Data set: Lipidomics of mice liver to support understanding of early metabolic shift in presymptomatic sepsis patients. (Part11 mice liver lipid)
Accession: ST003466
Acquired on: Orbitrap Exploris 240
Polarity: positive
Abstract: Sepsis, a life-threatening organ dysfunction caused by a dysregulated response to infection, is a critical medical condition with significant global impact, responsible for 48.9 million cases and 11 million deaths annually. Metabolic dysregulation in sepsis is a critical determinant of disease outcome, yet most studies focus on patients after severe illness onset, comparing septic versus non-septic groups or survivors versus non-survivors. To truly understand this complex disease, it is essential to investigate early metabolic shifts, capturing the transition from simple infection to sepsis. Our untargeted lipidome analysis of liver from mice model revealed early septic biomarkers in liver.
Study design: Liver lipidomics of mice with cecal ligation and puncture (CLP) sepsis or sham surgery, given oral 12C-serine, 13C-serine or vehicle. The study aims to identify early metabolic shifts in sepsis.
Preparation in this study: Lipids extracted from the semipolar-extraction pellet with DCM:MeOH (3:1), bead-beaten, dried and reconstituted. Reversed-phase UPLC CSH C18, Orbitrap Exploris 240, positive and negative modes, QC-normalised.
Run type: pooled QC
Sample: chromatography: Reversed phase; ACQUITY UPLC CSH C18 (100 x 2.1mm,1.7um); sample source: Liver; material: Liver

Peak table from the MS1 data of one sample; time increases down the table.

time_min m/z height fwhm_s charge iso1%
13.33 809.598 6.3e5 5 - -
13.33 748.553 6.3e5 7 - -
13.33 778.911 6.0e5 6 3 118
13.33 785.690 5.9e5 5 - -
13.33 835.615 5.5e5 16 2 96
13.33 754.556 5.3e5 8 - -
13.33 843.120 5.2e5 5 2 90
13.33 808.262 5.0e5 4 3 125
13.33 817.936 5.0e5 7 - -
13.33 872.516 5.0e5 5 - -
13.33 704.562 4.9e5 3 - -
13.33 803.092 4.7e5 8 - -
13.33 810.472 4.7e5 9 - -
13.33 950.503 4.6e5 4 - -
13.33 772.677 4.5e5 7 - -
13.33 795.713 4.3e5 3 - -
13.33 762.783 4.3e5 5 3 135
13.33 812.223 4.2e5 9 - -
13.33 846.998 4.2e5 4 - -
13.33 783.799 4.0e5 5 3 158
13.33 850.500 3.9e5 5 - -
13.33 803.147 3.9e5 8 3 116
13.33 758.564 3.8e5 7 - -
13.33 904.474 3.8e5 7 - -
13.33 837.284 3.2e5 10 - -
13.33 1184.126 3.0e5 8 - -
13.34 717.686 9.7e5 4 1 56
13.34 626.587 9.2e5 4 - -
13.34 767.566 7.9e5 6 - -
13.34 950.703 6.6e5 3 - -
13.34 756.446 6.3e5 7 - -
13.34 796.696 5.7e5 2 3 89
13.34 848.747 5.4e5 6 - -
13.34 804.929 5.1e5 7 - -
13.34 767.788 4.9e5 9 - -
13.34 626.514 4.8e5 3 - -
13.34 1198.385 4.7e5 8 2 109
13.34 777.241 4.3e5 8 - -
13.34 812.931 4.3e5 7 - -
13.34 787.246 4.3e5 5 - -
13.34 808.476 3.9e5 7 - -
13.34 793.694 3.7e5 3 - -
13.34 815.598 3.7e5 5 - -
13.34 796.809 3.7e5 8 - -
13.34 795.473 3.6e5 6 - -
13.34 962.115 3.5e5 5 - -
13.34 1198.637 3.3e5 7 - -
13.34 766.011 2.8e5 7 - -
13.36 610.540 1.1e6 5 1 43
13.36 779.020 6.5e5 7 - -
13.36 824.610 6.3e5 7 - -
13.36 793.584 6.3e5 9 - -
13.36 675.554 6.1e5 3 - -
13.36 772.621 6.1e5 5 - -
13.36 950.907 5.6e5 7 - -
13.36 780.686 5.4e5 7 - -
13.36 746.556 5.3e5 7 - -
13.36 793.474 5.3e5 7 - -
13.36 973.923 5.2e5 5 - -
13.36 759.452 5.0e5 5 - -
13.36 605.585 5.0e5 4 - -
13.36 814.940 4.8e5 3 - -
13.36 735.322 4.3e5 4 - -
13.36 782.131 4.2e5 8 - -
13.36 825.829 4.2e5 5 - -
13.36 791.918 4.1e5 4 - -
13.36 762.563 4.1e5 7 - -
13.36 884.713 3.9e5 4 - -
13.36 762.676 3.6e5 5 - -
13.36 780.465 3.0e5 4 - -
13.37 565.567 1.3e6 6 1 39
13.37 638.656 1.1e6 6 1 52
13.37 985.731 6.0e5 8 - -
13.37 908.239 5.9e5 3 1 85
13.37 785.464 5.4e5 7 - -
13.37 843.244 4.9e5 6 - -
13.37 1227.406 4.6e5 5 - -
13.37 974.126 4.3e5 5 - -
13.37 769.122 4.2e5 7 - -
13.37 1212.898 4.0e5 7 - -
13.37 610.625 3.7e5 7 - -
13.37 804.812 3.5e5 5 - -
13.37 822.721 3.4e5 6 - -
13.37 974.327 3.4e5 3 - -
13.37 828.652 3.3e5 8 - -
13.37 985.932 2.9e5 6 - -
13.37 985.332 2.8e5 3 - -
13.38 833.608 6.7e5 7 - -
13.38 772.579 5.7e5 7 - -
13.38 717.539 5.4e5 2 - -
13.38 997.342 5.3e5 5 - -
13.38 813.041 5.0e5 7 - -
13.38 985.531 3.9e5 9 - -
13.38 825.684 3.3e5 5 - -
13.38 1213.146 3.1e5 7 - -
13.38 834.287 3.0e5 5 - -
13.38 782.022 2.8e5 5 - -
13.39 1100.267 1.6e6 5 1 93
13.39 794.922 4.6e5 6 - -
13.39 1008.746 4.0e5 7 - -
13.39 1256.426 3.8e5 4 - -
13.39 759.227 3.2e5 7 - -
13.39 1242.169 2.8e5 5 - -
13.39 801.478 2.5e5 3 - -
13.39 983.717 2.5e5 14 - -
13.39 1253.283 2.4e5 12 - -
13.40 1135.254 1.2e6 7 - -
13.40 1072.234 7.1e5 5 - -
13.40 1087.252 5.3e5 5 1 83
13.40 683.501 4.4e5 7 - -
13.40 653.512 4.3e5 3 - -
13.40 1086.251 4.3e5 5 - -
13.40 1241.918 3.9e5 4 - -
13.40 648.556 3.5e5 3 - -
13.40 1271.189 3.4e5 7 - -
13.40 1270.938 3.3e5 4 - -
13.40 1227.907 3.1e5 7 - -
13.40 843.796 3.0e5 5 - -
13.40 857.841 2.8e5 5 - -
13.40 853.135 2.6e5 5 - -
13.40 1049.156 2.5e5 3 - -
13.40 964.710 2.2e5 5 - -
13.40 1139.253 2.1e5 3 - -
13.41 780.591 1.6e6 4 1 52
13.41 804.592 1.3e6 5 1 61
13.41 821.651 1.0e6 5 1 47
13.41 1073.234 8.7e5 5 1 83
13.41 662.572 8.1e5 4 1 43
13.41 1190.315 6.7e5 10 1 105
13.41 667.528 6.3e5 7 1 48
13.41 863.141 4.9e5 7 - -
13.41 1020.357 4.7e5 5 - -
13.41 1051.156 3.8e5 4 - -
13.41 762.457 3.5e5 5 - -
13.41 841.654 3.1e5 6 - -
13.41 1050.157 3.0e5 4 - -
13.41 988.729 2.9e5 3 - -
13.41 1162.282 2.9e5 11 1 99
13.41 1032.166 2.8e5 5 - -
13.41 1067.132 2.7e5 3 - -
13.41 1020.157 2.5e5 5 - -
13.42 744.206 6.9e5 3 - -
13.42 803.666 5.5e5 3 - -
13.42 997.142 5.5e5 8 - -
13.42 745.207 5.3e5 4 - -
13.42 746.206 4.1e5 3 - -
13.42 1043.575 4.1e5 6 - -
13.42 1250.284 3.9e5 5 - -
13.42 1009.353 3.6e5 5 - -
13.42 791.585 3.3e5 6 - -
13.42 1299.959 3.0e5 5 - -
13.42 853.303 2.9e5 7 3 137
13.42 690.604 2.5e5 3 - -
13.42 996.940 2.5e5 4 - -
13.42 733.980 2.4e5 5 - -
13.42 1285.450 2.3e5 5 - -
13.42 1031.764 2.2e5 7 - -
13.42 1271.439 1.9e5 7 - -
13.43 609.524 1.6e6 4 1 45
13.43 774.637 1.4e6 7 1 43
13.43 1276.044 1.2e6 3 1 82
13.43 311.237 1.0e6 4 - -
13.43 924.270 8.1e5 4 - -
13.43 925.270 7.7e5 3 - -
13.43 926.269 7.4e5 3 - -
13.43 1043.774 6.1e5 4 - -
13.43 833.954 5.0e5 5 - -
13.43 1043.373 4.9e5 3 - -
13.43 882.491 4.5e5 4 - -
13.43 1314.721 3.6e5 2 - -
13.43 758.999 3.1e5 3 - -
13.43 938.897 3.0e5 5 - -
13.43 1054.982 2.9e5 5 - -
13.43 1008.548 2.9e5 6 - -
13.43 1055.382 2.8e5 5 - -
13.43 1311.963 2.3e5 3 - -
13.44 385.274 8.4e5 4 1 22
13.44 818.672 6.2e5 3 1 61
13.44 840.653 5.3e5 7 - -
13.44 866.665 5.0e5 5 1 60
13.44 700.622 4.3e5 4 - -
13.44 1066.791 3.9e5 5 - -
13.44 872.818 3.8e5 3 - -
13.44 368.425 3.6e5 23 - -
13.44 1078.399 3.3e5 5 - -
13.44 1329.230 2.6e5 4 - -
13.44 734.123 2.5e5 4 - -
13.44 759.141 2.4e5 4 - -
13.44 1314.471 2.2e5 5 - -
13.44 553.407 2.1e5 12 - -
13.44 350.892 2.1e5 12 - -
13.44 282.905 2.0e5 12 - -
13.44 892.333 2.0e5 5 - -
13.44 862.640 1.9e5 4 3 147
13.44 814.635 1.8e5 9 - -
13.45 767.003 2.7e5 4 - -
13.45 1066.993 2.7e5 6 - -
13.45 1078.601 2.6e5 5 - -
13.45 891.998 2.5e5 5 - -
13.45 1043.975 2.5e5 5 - -
